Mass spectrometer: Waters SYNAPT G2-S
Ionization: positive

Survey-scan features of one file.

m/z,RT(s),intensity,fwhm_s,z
325.162,363,6.0e2,25,-
107.086,367,2.7e3,54,-
149.133,367,2.4e3,29,-
311.147,367,1.9e3,17,-
531.206,367,1.9e3,24,-
501.230,367,1.8e3,32,-
342.227,367,1.5e3,29,-
365.193,367,1.1e3,74,-
255.157,367,1.1e3,29,-
371.204,367,7.4e2,32,-
433.112,367,5.9e2,17,-
233.153,372,2.8e3,20,-
435.161,372,2.5e3,46,-
527.244,372,2.3e3,20,-
189.091,372,2.1e3,66,-
203.070,372,1.9e3,32,-
243.138,372,1.2e3,46,-
215.143,372,1.2e3,24,-
335.184,372,1.1e3,58,-
236.168,372,1.0e3,32,-
237.110,375,2.7e3,24,-
447.159,375,2.6e3,29,-
297.221,375,2.4e3,29,-
231.138,375,1.8e3,16,-
109.102,375,1.7e3,66,-
499.214,375,1.7e3,42,-
201.127,375,1.6e3,29,-
161.097,375,1.5e3,49,-
179.107,375,1.3e3,53,-
303.122,375,1.2e3,20,-
181.102,375,8.5e2,32,-
107.049,375,5.8e2,49,-
281.134,379,2.8e3,17,-
165.070,379,2.5e3,16,-
259.132,379,1.9e3,20,-
305.136,379,1.8e3,34,-
281.172,379,1.6e3,41,-
118.066,379,1.6e3,71,-
171.117,379,1.4e3,32,-
225.163,379,1.4e3,41,-
203.143,379,1.3e3,86,-
508.153,379,1.2e3,37,-
319.155,379,1.1e3,46,-
227.143,379,9.4e2,17,-
214.986,379,8.5e2,54,-
475.158,379,8.2e2,16,-
123.118,384,2.6e3,29,-
503.222,384,2.4e3,17,-
491.151,384,2.3e3,20,-
322.200,384,2.1e3,24,-
151.112,384,2.0e3,46,-
351.177,384,1.1e3,58,-
195.138,384,1.0e3,103,-
147.081,387,2.9e3,17,-
283.152,387,2.4e3,29,-
119.086,387,2.3e3,61,-
313.179,387,1.6e3,29,-
355.136,387,1.3e3,34,-
137.060,387,1.1e3,51,-
351.214,387,9.3e2,46,-
172.976,392,2.8e3,83,-
155.086,392,2.7e3,32,-
479.187,392,2.4e3,29,-
551.208,392,2.3e3,24,-
147.045,392,2.1e3,51,-
142.077,392,1.7e3,36,-
451.157,392,1.6e3,32,-
135.081,392,1.6e3,32,-
249.147,392,1.5e3,58,-
189.128,392,1.3e3,37,-
173.096,392,1.1e3,51,-
307.152,392,1.1e3,53,-
163.112,392,1.1e3,54,-
205.122,392,1.0e3,90,-
159.080,392,8.1e2,61,-
287.164,392,7.6e2,24,-
333.166,392,7.0e2,34,-
263.162,396,2.3e3,32,-
265.141,396,2.1e3,37,-
531.218,396,2.1e3,49,-
427.193,396,2.1e3,41,-
217.032,396,2.0e3,42,-
443.187,396,1.9e3,29,-
461.177,396,1.8e3,29,-
337.161,396,1.5e3,25,-
323.182,396,1.4e3,53,-
163.076,396,1.3e3,20,-
511.248,396,1.3e3,49,-
177.128,396,1.1e3,71,-
339.177,396,8.7e2,29,-
319.151,396,8.7e2,46,-
367.171,396,7.6e2,32,-
221.154,401,1.9e3,61,-
553.259,401,1.2e3,41,-
341.244,401,8.1e2,24,-
595.347,404,2.1e3,20,-
481.203,404,2.0e3,42,-
307.188,404,1.9e3,16,-
291.157,404,1.3e3,42,-
175.148,404,1.2e3,79,-
275.199,404,9.6e2,53,-
539.281,404,9.1e2,41,-
318.173,408,2.7e3,25,-
483.219,408,2.6e3,20,-
213.164,408,2.5e3,32,-
241.195,408,2.3e3,29,-
215.106,408,2.1e3,34,-
175.112,408,2.0e3,78,-
247.169,408,1.9e3,74,-
321.167,408,1.8e3,49,-
193.122,408,1.8e3,66,-
591.305,408,1.5e3,29,-
261.185,408,1.4e3,24,-
393.223,408,1.3e3,29,-
273.185,408,1.2e3,37,-
287.137,408,1.1e3,20,-
349.198,408,9.6e2,58,-
455.218,408,7.8e2,37,-
367.209,408,6.5e2,32,-
287.101,408,6.5e2,32,-
509.234,413,2.9e3,34,-
375.177,413,2.3e3,36,-
144.991,413,2.2e3,20,-
319.190,413,2.0e3,41,-
309.204,413,1.8e3,20,-
347.184,413,1.8e3,37,-
283.169,413,1.4e3,29,-
501.204,413,1.2e3,29,-
469.203,413,1.2e3,34,-
329.173,413,1.1e3,54,-
359.182,413,1.1e3,29,-
425.214,413,1.1e3,17,-
395.239,413,1.0e3,29,-
363.177,413,9.1e2,46,-
455.224,416,2.0e3,12,-
283.242,416,2.0e3,20,-
213.147,416,1.6e3,29,-
563.280,416,1.6e3,12,-
537.265,416,1.3e3,25,-
350.231,416,8.7e2,17,-
194.118,416,8.5e2,29,-
414.269,416,7.9e2,95,-
313.214,421,2.3e3,24,-
140.069,421,1.7e3,269,-
305.172,421,1.6e3,29,-
161.096,421,4.2e2,33,-
609.363,424,2.7e3,29,-
163.148,424,1.7e3,45,-
515.298,424,1.0e3,32,-
415.135,424,1.0e3,17,-
267.170,424,9.8e2,29,-
469.240,424,9.5e2,49,-
633.356,424,6.2e2,25,-
189.127,424,5.7e2,20,-
227.128,429,1.3e3,42,-
533.313,429,9.3e2,15,-
397.309,429,8.9e2,45,-
544.311,429,8.2e2,25,-
483.253,429,5.6e2,25,-
229.195,429,5.5e2,28,-
243.174,429,4.8e2,28,-
366.264,433,1.8e3,25,-
467.223,433,1.3e3,49,-
377.229,433,1.2e3,28,-
507.249,433,2.7e2,20,-
339.178,436,2.5e3,20,-
523.286,436,2.5e3,28,-
297.184,436,1.1e3,28,-
117.960,436,1.0e3,129,-
336.250,436,9.2e2,28,-
471.254,436,6.6e2,25,-
519.259,436,5.9e2,28,-
497.236,436,3.6e2,32,-
191.941,436,3.2e2,35,-
371.167,441,9.0e2,25,-
495.256,441,8.8e2,28,1
166.085,441,3.3e2,61,-
249.185,445,2.7e3,16,-
489.245,445,2.0e3,25,-
411.292,445,1.2e3,16,-
281.185,445,9.8e2,25,-
309.167,445,5.2e2,16,-
177.090,445,4.7e2,33,-
268.910,445,4.5e2,28,-
315.194,445,4.3e2,35,-
171.100,445,4.1e2,40,-
263.160,445,2.5e2,31,-
391.209,449,1.5e3,20,-
419.202,449,1.1e3,20,-
507.257,449,7.1e2,20,-
182.058,449,3.4e2,35,-
101.965,449,2.9e2,48,-
142.986,449,2.7e2,36,-
449.250,453,2.2e3,20,-
237.148,453,1.1e3,20,-
221.152,453,5.9e2,15,-
233.153,453,4.5e2,12,-
195.119,453,2.4e2,28,-
493.276,457,2.1e3,15,-
323.182,457,9.7e2,20,-
